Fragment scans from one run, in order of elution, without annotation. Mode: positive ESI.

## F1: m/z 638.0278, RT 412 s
ProductMz | relative abundance
----- | -----
89.0555 | 57
121.0590 | 36
124.0744 | 19
133.0789 | 100
144.0699 | 32
165.0824 | 18
166.0816 | 32
177.1030 | 50
247.1930 | 53
291.2166 | 38
337.1877 | 38
407.1837 | 24
451.2064 | 30
495.2297 | 23

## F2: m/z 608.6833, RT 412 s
ProductMz | relative abundance
----- | -----
89.0561 | 45
121.0588 | 40
124.0745 | 17
133.0794 | 100
144.0699 | 29
147.0730 | 17
165.0824 | 19
166.0816 | 27
177.1027 | 51
247.1922 | 53
291.2164 | 26
407.1836 | 30
451.2061 | 28
495.2314 | 23

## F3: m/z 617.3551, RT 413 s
ProductMz | relative abundance
----- | -----
89.0551 | 61
102.0620 | 23
121.0587 | 49
124.0742 | 28
133.0796 | 100
144.0694 | 19
147.0728 | 18
165.0828 | 20
177.1029 | 47
247.1929 | 44
291.2169 | 27
407.1830 | 22
451.2068 | 25
495.2308 | 20

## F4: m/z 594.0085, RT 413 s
ProductMz | relative abundance
----- | -----
89.0558 | 61
102.0625 | 21
121.0588 | 45
124.0747 | 26
133.0794 | 100
144.0688 | 27
165.0824 | 19
166.0811 | 19
177.1031 | 55
247.1933 | 49
291.2167 | 28
407.1829 | 30
451.2068 | 32
495.2294 | 24

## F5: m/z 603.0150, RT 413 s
ProductMz | relative abundance
----- | -----
89.0555 | 66
102.0624 | 22
121.0583 | 55
124.0747 | 35
133.0793 | 100
165.0820 | 23
166.0819 | 15
177.1032 | 44
247.1933 | 52
291.2169 | 23
365.1164 | 54
407.1830 | 24
451.2057 | 26
495.2287 | 16

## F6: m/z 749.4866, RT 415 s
ProductMz | relative abundance
----- | -----
89.0619 | 51
102.0701 | 16
121.0676 | 29
124.0836 | 22
133.0890 | 100
144.0798 | 19
165.0941 | 17
166.0944 | 20
177.1162 | 49
247.2114 | 57
291.2380 | 43
746.4555 | 56
746.9596 | 50
747.4651 | 27

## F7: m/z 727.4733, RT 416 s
ProductMz | relative abundance
----- | -----
89.0620 | 46
102.0700 | 19
121.0673 | 27
124.0840 | 22
133.0889 | 100
144.0804 | 15
155.1031 | 14
165.0947 | 20
177.1165 | 45
247.2111 | 49
291.2378 | 41
724.4434 | 52
724.9444 | 46
725.4487 | 26

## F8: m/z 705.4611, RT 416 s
ProductMz | relative abundance
----- | -----
89.0619 | 50
102.0700 | 20
121.0673 | 31
124.0836 | 24
133.0890 | 100
155.1035 | 16
165.0947 | 21
177.1163 | 46
247.2112 | 55
291.2372 | 38
365.1428 | 16
702.4292 | 66
702.9327 | 47
703.4346 | 23

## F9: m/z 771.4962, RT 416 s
ProductMz | relative abundance
----- | -----
89.0620 | 47
121.0675 | 22
124.0839 | 16
133.0890 | 100
144.0802 | 24
165.0950 | 17
166.0947 | 25
177.1165 | 55
247.2113 | 56
291.2378 | 44
451.2398 | 19
768.4688 | 66
768.9742 | 63
769.4786 | 34

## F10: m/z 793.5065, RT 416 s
ProductMz | relative abundance
----- | -----
89.0618 | 50
121.0673 | 21
133.0889 | 100
144.0804 | 29
166.0944 | 26
177.1164 | 47
247.2108 | 57
291.2379 | 50
407.2123 | 19
451.2401 | 24
790.4833 | 66
790.9890 | 69
791.4927 | 41
791.9930 | 18

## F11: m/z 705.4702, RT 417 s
ProductMz | relative abundance
----- | -----
89.0633 | 56
102.0715 | 19
121.0691 | 35
124.0855 | 21
133.0909 | 100
144.0828 | 17
165.0973 | 19
166.0968 | 15
177.1189 | 48
247.2149 | 60
291.2425 | 43
702.4390 | 82
702.9417 | 58
703.4443 | 32

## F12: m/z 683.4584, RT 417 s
ProductMz | relative abundance
----- | -----
89.0632 | 51
102.0713 | 19
121.0691 | 36
124.0854 | 22
133.0908 | 100
147.0855 | 14
165.0971 | 19
166.0970 | 15
177.1187 | 46
247.2148 | 63
291.2423 | 39
680.4251 | 85
680.9270 | 60
681.4300 | 31

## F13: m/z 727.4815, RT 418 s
ProductMz | relative abundance
----- | -----
89.0634 | 54
121.0691 | 27
124.0854 | 18
133.0909 | 100
144.0823 | 23
165.0971 | 18
166.0968 | 17
177.1186 | 50
247.2143 | 57
291.2426 | 47
451.2457 | 18
724.4536 | 90
724.9555 | 74
725.4586 | 41

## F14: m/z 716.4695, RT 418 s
ProductMz | relative abundance
----- | -----
89.0633 | 56
121.0693 | 25
133.0909 | 100
144.0827 | 25
147.0859 | 17
165.0965 | 18
166.0967 | 21
177.1189 | 49
247.2149 | 62
291.2425 | 56
407.2193 | 29
451.2463 | 27
495.2738 | 22
691.4194 | 15

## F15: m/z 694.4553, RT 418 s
ProductMz | relative abundance
----- | -----
89.0634 | 63
121.0689 | 30
133.0907 | 100
144.0824 | 31
147.0855 | 21
165.0966 | 22
166.0968 | 22
177.1185 | 57
247.2146 | 79
291.2420 | 58
407.2183 | 32
451.2457 | 36
495.2721 | 28
669.4034 | 17

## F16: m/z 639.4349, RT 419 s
ProductMz | relative abundance
----- | -----
89.0639 | 48
102.0726 | 17
121.0701 | 43
124.0864 | 20
133.0918 | 81
144.0833 | 12
147.0871 | 16
165.0982 | 20
177.1199 | 33
247.2165 | 49
291.2444 | 30
636.4017 | 100
636.9036 | 67
637.4057 | 33

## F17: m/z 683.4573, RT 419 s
ProductMz | relative abundance
----- | -----
89.0638 | 47
121.0703 | 30
124.0863 | 18
133.0919 | 87
144.0836 | 18
165.0985 | 16
166.0976 | 15
177.1200 | 41
247.2164 | 48
291.2440 | 36
451.2492 | 15
680.4293 | 100
680.9310 | 77
681.4334 | 40

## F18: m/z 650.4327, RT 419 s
ProductMz | relative abundance
----- | -----
85.1052 | 14
89.0640 | 70
121.0703 | 33
133.0919 | 100
144.0833 | 26
147.0867 | 23
165.0982 | 18
166.0986 | 20
177.1200 | 52
247.2163 | 75
291.2441 | 51
407.2212 | 37
451.2490 | 37
495.2776 | 26

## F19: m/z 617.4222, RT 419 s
ProductMz | relative abundance
----- | -----
89.0638 | 40
102.0723 | 15
121.0702 | 33
124.0867 | 13
133.0918 | 64
147.0873 | 15
165.0984 | 16
177.1200 | 29
247.2164 | 43
291.2446 | 23
451.2490 | 13
614.3870 | 100
614.8891 | 67
615.3906 | 34

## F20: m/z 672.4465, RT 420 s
ProductMz | relative abundance
----- | -----
89.0639 | 69
121.0696 | 31
133.0916 | 100
144.0835 | 24
147.0867 | 20
165.0983 | 24
166.0976 | 18
177.1206 | 47
247.2166 | 65
291.2444 | 44
407.2217 | 28
451.2502 | 33
495.2762 | 24
647.3936 | 26

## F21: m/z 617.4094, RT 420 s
ProductMz | relative abundance
----- | -----
89.0634 | 37
121.0697 | 31
124.0858 | 13
133.0916 | 57
144.0834 | 13
147.0865 | 13
165.0974 | 13
177.1194 | 26
247.2159 | 38
291.2430 | 20
451.2479 | 14
614.3860 | 100
614.8869 | 68
615.3883 | 31

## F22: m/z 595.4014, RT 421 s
ProductMz | relative abundance
----- | -----
89.0638 | 33
102.0725 | 12
121.0697 | 36
133.0916 | 59
144.0835 | 12
147.0865 | 12
165.0979 | 14
177.1197 | 23
247.2161 | 39
291.2440 | 19
451.2484 | 12
592.3712 | 100
592.8737 | 66
593.3754 | 34

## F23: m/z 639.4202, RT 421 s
ProductMz | relative abundance
----- | -----
89.0638 | 35
121.0697 | 24
133.0915 | 52
144.0829 | 18
147.0863 | 13
165.0975 | 14
177.1197 | 27
247.2157 | 40
291.2439 | 22
407.2208 | 13
451.2457 | 13
636.3995 | 100
636.9021 | 63
637.4037 | 31

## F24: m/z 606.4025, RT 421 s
ProductMz | relative abundance
----- | -----
89.0636 | 83
121.0690 | 48
133.0915 | 100
144.0832 | 24
147.0865 | 29
165.0975 | 25
177.1195 | 51
247.2154 | 88
291.2434 | 50
363.1907 | 17
407.2195 | 39
451.2472 | 50
495.2765 | 29
581.3500 | 26

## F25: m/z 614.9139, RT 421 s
ProductMz | relative abundance
----- | -----
89.0636 | 68
102.0726 | 15
121.0693 | 50
133.0912 | 100
144.0828 | 23
147.0864 | 21
165.0978 | 21
166.0975 | 17
177.1194 | 48
247.2154 | 63
248.2182 | 15
291.2430 | 38
407.2206 | 25
451.2494 | 23

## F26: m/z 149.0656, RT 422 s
ProductMz | relative abundance
----- | -----
77.0401 | 14
95.0534 | 27
96.0584 | 3
105.0392 | 100
106.0391 | 8
149.0665 | 14

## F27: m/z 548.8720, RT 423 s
ProductMz | relative abundance
----- | -----
89.0635 | 76
105.0377 | 19
121.0695 | 67
133.0915 | 100
144.0834 | 28
147.0858 | 23
149.0659 | 49
163.0818 | 36
165.0972 | 20
177.1199 | 43
247.2152 | 73
291.2436 | 35
407.2189 | 30
451.2482 | 31

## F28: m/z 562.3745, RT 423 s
ProductMz | relative abundance
----- | -----
89.0631 | 63
121.0699 | 56
133.0910 | 100
147.0858 | 31
149.0654 | 67
163.0817 | 65
165.0974 | 26
177.1196 | 34
247.2161 | 66
291.2432 | 34
347.1255 | 27
407.2199 | 44
445.2000 | 25
451.2464 | 37

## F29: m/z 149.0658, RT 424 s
ProductMz | relative abundance
----- | -----
77.0430 | 22
95.0530 | 31
96.0558 | 4
105.0392 | 100
106.0510 | 7
149.0657 | 8

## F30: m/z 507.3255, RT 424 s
ProductMz | relative abundance
----- | -----
89.0645 | 7
121.0695 | 14
133.0915 | 9
147.0869 | 3
149.0652 | 5
177.1196 | 5
247.2159 | 9
277.1074 | 3
407.2195 | 4
451.2456 | 5
504.3155 | 34
504.8175 | 26
505.3170 | 12
507.3269 | 100

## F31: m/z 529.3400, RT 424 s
ProductMz | relative abundance
----- | -----
89.0633 | 11
121.0693 | 12
133.0919 | 14
147.0865 | 4
177.1191 | 7
233.0865 | 3
247.2164 | 8
291.2426 | 4
407.2181 | 4
451.2500 | 4
526.3303 | 21
526.8314 | 21
527.3340 | 7
529.3387 | 100

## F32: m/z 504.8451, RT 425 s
ProductMz | relative abundance
----- | -----
89.0635 | 37
121.0697 | 53
133.0914 | 45
149.0659 | 38
177.1189 | 16
247.2157 | 29
291.2432 | 14
415.1995 | 21
433.2102 | 100
434.2148 | 23
451.2229 | 81
452.2277 | 13
495.2738 | 14
502.3635 | 19

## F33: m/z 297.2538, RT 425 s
ProductMz | relative abundance
----- | -----
67.0583 | 5
81.0738 | 11
83.0897 | 5
93.0739 | 6
95.0894 | 22
107.0904 | 6
109.1055 | 16
121.1054 | 8
135.1220 | 10
153.1326 | 6
169.1656 | 37
183.1455 | 100
184.1493 | 11
251.2461 | 16

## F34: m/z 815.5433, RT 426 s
ProductMz | relative abundance
----- | -----
85.1054 | 1
89.0638 | 2
133.0907 | 3
134.0935 | 1
177.1188 | 1
247.2159 | 1
291.2428 | 1
292.2469 | 1
305.2592 | 1
636.8993 | 1
639.4128 | 1
812.5925 | 1
813.5336 | 1
815.5435 | 100

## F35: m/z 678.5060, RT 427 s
ProductMz | relative abundance
----- | -----
89.0637 | 46
121.0704 | 16
133.0916 | 100
165.0979 | 19
177.1198 | 45
247.2159 | 70
248.2205 | 16
291.2440 | 84
292.2479 | 20
337.1180 | 53
365.1515 | 100
366.1541 | 23
661.4822 | 29
678.5038 | 37

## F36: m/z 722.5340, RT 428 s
ProductMz | relative abundance
----- | -----
89.0639 | 51
121.0700 | 19
133.0920 | 100
147.0865 | 16
165.0985 | 22
177.1199 | 40
184.0806 | 14
247.2161 | 59
291.2446 | 83
292.2474 | 20
365.1518 | 17
379.1668 | 21
705.5094 | 25
722.5314 | 51

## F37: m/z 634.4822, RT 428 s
ProductMz | relative abundance
----- | -----
89.0645 | 48
121.0709 | 36
133.0923 | 100
147.0877 | 21
165.0992 | 27
177.1210 | 41
209.1272 | 15
247.2182 | 83
248.2209 | 15
291.2467 | 96
292.2506 | 16
337.1207 | 27
617.4553 | 30
634.4752 | 26

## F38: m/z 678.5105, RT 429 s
ProductMz | relative abundance
----- | -----
89.0642 | 26
121.0707 | 15
133.0925 | 60
147.0885 | 10
165.0981 | 14
177.1212 | 25
247.2177 | 37
291.2459 | 47
292.2492 | 9
337.1212 | 44
365.1538 | 100
366.1585 | 17
661.4861 | 12
678.5045 | 18

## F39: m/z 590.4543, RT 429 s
ProductMz | relative abundance
----- | -----
89.0644 | 53
121.0707 | 38
133.0922 | 96
147.0867 | 17
149.1033 | 12
165.0995 | 40
177.1210 | 50
209.1282 | 15
247.2176 | 100
248.2224 | 21
291.2456 | 98
292.2490 | 18
447.2808 | 20
573.4274 | 30

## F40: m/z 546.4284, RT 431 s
ProductMz | relative abundance
----- | -----
89.0646 | 46
121.0712 | 58
133.0931 | 79
147.0885 | 21
165.1000 | 46
177.1221 | 33
209.1290 | 17
247.2191 | 100
248.2238 | 19
291.2485 | 83
292.2530 | 18
337.1229 | 17
403.2540 | 26
529.4033 | 23

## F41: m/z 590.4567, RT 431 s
ProductMz | relative abundance
----- | -----
89.0649 | 57
121.0714 | 38
133.0931 | 87
147.0880 | 21
165.1000 | 42
177.1211 | 35
209.1278 | 16
247.2195 | 100
248.2221 | 23
261.2382 | 17
291.2465 | 75
292.2529 | 15
447.2839 | 17
573.4285 | 22

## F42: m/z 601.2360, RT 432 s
ProductMz | relative abundance
----- | -----
89.0644 | 3
133.0934 | 4
177.1219 | 3
233.0910 | 20
234.0938 | 2
261.1252 | 2
261.2354 | 2
365.1544 | 4
381.1153 | 25
382.1191 | 5
479.1940 | 7
480.2014 | 2
599.3898 | 3
601.2357 | 100

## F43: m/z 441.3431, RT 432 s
ProductMz | relative abundance
----- | -----
85.1062 | 2
89.0647 | 9
105.0414 | 3
121.0719 | 12
133.0917 | 7
147.0902 | 2
149.0668 | 3
149.1025 | 2
149.1396 | 2
165.1013 | 3
247.2205 | 4
291.2435 | 2
433.2133 | 2
441.3431 | 100

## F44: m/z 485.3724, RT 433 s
ProductMz | relative abundance
----- | -----
71.0903 | 2
85.1065 | 3
89.0649 | 15
113.1376 | 3
121.0712 | 5
133.0931 | 17
147.0886 | 2
165.0969 | 2
177.1223 | 6
247.1452 | 2
247.2185 | 5
283.1893 | 4
465.4011 | 2
485.3708 | 100

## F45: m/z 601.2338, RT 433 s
ProductMz | relative abundance
----- | -----
89.0648 | 4
133.0924 | 5
149.0670 | 1
177.1219 | 2
233.0900 | 17
234.0932 | 2
261.1216 | 2
365.1534 | 4
381.1134 | 20
382.1170 | 4
479.1913 | 14
480.1925 | 4
599.3846 | 3
601.2338 | 100

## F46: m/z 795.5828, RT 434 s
ProductMz | relative abundance
----- | -----
89.0644 | 1
133.0931 | 2
177.1216 | 1
792.6309 | 1
793.5165 | 1
793.5656 | 2
795.5828 | 100

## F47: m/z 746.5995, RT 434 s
ProductMz | relative abundance
----- | -----
85.1059 | 9
89.0643 | 43
99.1222 | 7
113.1377 | 7
117.0970 | 10
133.0927 | 100
134.0963 | 7
177.1210 | 52
221.1508 | 15
315.3053 | 9
547.3585 | 8
729.5725 | 29
730.5758 | 12
746.5992 | 60

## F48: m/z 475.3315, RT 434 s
ProductMz | relative abundance
----- | -----
89.0650 | 13
133.0928 | 17
144.0858 | 4
154.0938 | 5
177.1199 | 6
251.0924 | 4
318.2222 | 3
411.1451 | 3
449.1895 | 7
472.3206 | 51
472.8219 | 35
473.3685 | 75
473.8240 | 5
475.3297 | 100

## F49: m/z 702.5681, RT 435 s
ProductMz | relative abundance
----- | -----
85.1056 | 14
89.0643 | 54
113.1385 | 7
117.0960 | 7
127.1542 | 8
133.0926 | 100
134.0959 | 8
177.1207 | 49
221.1483 | 16
315.3044 | 8
503.3301 | 9
685.5406 | 26
686.5469 | 10
702.5678 | 43

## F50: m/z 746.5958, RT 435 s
ProductMz | relative abundance
----- | -----
85.1058 | 10
89.0644 | 45
99.1218 | 8
113.1388 | 9
117.0960 | 7
133.0921 | 100
134.0952 | 7
177.1207 | 63
221.1479 | 15
315.3045 | 9
547.3570 | 9
729.5692 | 26
730.5732 | 12
746.5970 | 59

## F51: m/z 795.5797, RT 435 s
ProductMz | relative abundance
----- | -----
133.0916 | 1
792.6287 | 1
793.5618 | 1
795.5801 | 100

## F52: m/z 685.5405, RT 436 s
ProductMz | relative abundance
----- | -----
85.1062 | 13
87.0486 | 7
89.0643 | 61
99.1209 | 8
113.1371 | 6
117.0947 | 7
127.1540 | 6
133.0917 | 100
134.0960 | 8
177.1208 | 46
178.1241 | 6
221.1480 | 14
683.4617 | 56
685.5371 | 6

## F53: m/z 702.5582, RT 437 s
ProductMz | relative abundance
----- | -----
85.1045 | 12
89.0631 | 49
113.1362 | 10
117.0956 | 10
127.1517 | 8
133.0905 | 100
177.1182 | 55
221.1454 | 13
271.2726 | 8
315.2989 | 8
503.3222 | 10
685.5314 | 23
686.5372 | 11
702.5574 | 47

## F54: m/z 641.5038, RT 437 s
ProductMz | relative abundance
----- | -----
71.0892 | 6
85.1041 | 13
89.0627 | 62
99.1194 | 5
113.1358 | 7
117.0954 | 8
127.1524 | 5
131.0734 | 5
133.0900 | 100
134.0924 | 6
177.1182 | 46
221.1462 | 9
472.3091 | 7
639.4260 | 42

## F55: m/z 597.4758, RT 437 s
ProductMz | relative abundance
----- | -----
71.0888 | 7
85.1042 | 15
89.0628 | 70
113.1368 | 6
117.0949 | 7
127.1526 | 6
133.0905 | 100
134.0936 | 5
177.1187 | 43
221.1457 | 8
415.2678 | 6
428.2877 | 10
428.7861 | 7
595.4006 | 48

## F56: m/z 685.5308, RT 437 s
ProductMz | relative abundance
----- | -----
71.0893 | 5
85.1046 | 14
89.0627 | 53
111.1198 | 9
113.1341 | 5
117.0956 | 8
127.1520 | 6
133.0905 | 100
134.0938 | 7
177.1176 | 46
178.1223 | 6
221.1437 | 8
271.2719 | 6
683.4523 | 15

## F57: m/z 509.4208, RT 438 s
ProductMz | relative abundance
----- | -----
71.0898 | 7
85.1039 | 17
87.0482 | 7
89.0630 | 69
111.1207 | 7
133.0902 | 73
134.0945 | 6
177.1177 | 32
283.1883 | 5
333.1974 | 10
415.1963 | 8
433.2078 | 8
507.2906 | 8
507.3449 | 100

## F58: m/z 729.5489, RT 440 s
ProductMz | relative abundance
----- | -----
85.1034 | 12
89.0617 | 55
99.1193 | 6
113.1346 | 6
117.0926 | 8
131.0733 | 6
133.0886 | 100
134.0909 | 7
177.1156 | 50
178.1194 | 6
183.2144 | 14
184.0777 | 7
221.1434 | 11
727.4699 | 6

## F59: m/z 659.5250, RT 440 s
ProductMz | relative abundance
----- | -----
85.1033 | 10
89.0618 | 47
117.0924 | 7
127.1504 | 8
133.0886 | 100
177.1154 | 50
183.2139 | 10
221.1418 | 11
271.2695 | 8
315.2962 | 9
459.2875 | 12
641.4956 | 28
642.4971 | 10
659.5255 | 14

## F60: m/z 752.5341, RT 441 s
ProductMz | relative abundance
----- | -----
751.5318 | 100
752.5353 | 37

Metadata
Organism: Homo sapiens
Instrument: maXis
Preparation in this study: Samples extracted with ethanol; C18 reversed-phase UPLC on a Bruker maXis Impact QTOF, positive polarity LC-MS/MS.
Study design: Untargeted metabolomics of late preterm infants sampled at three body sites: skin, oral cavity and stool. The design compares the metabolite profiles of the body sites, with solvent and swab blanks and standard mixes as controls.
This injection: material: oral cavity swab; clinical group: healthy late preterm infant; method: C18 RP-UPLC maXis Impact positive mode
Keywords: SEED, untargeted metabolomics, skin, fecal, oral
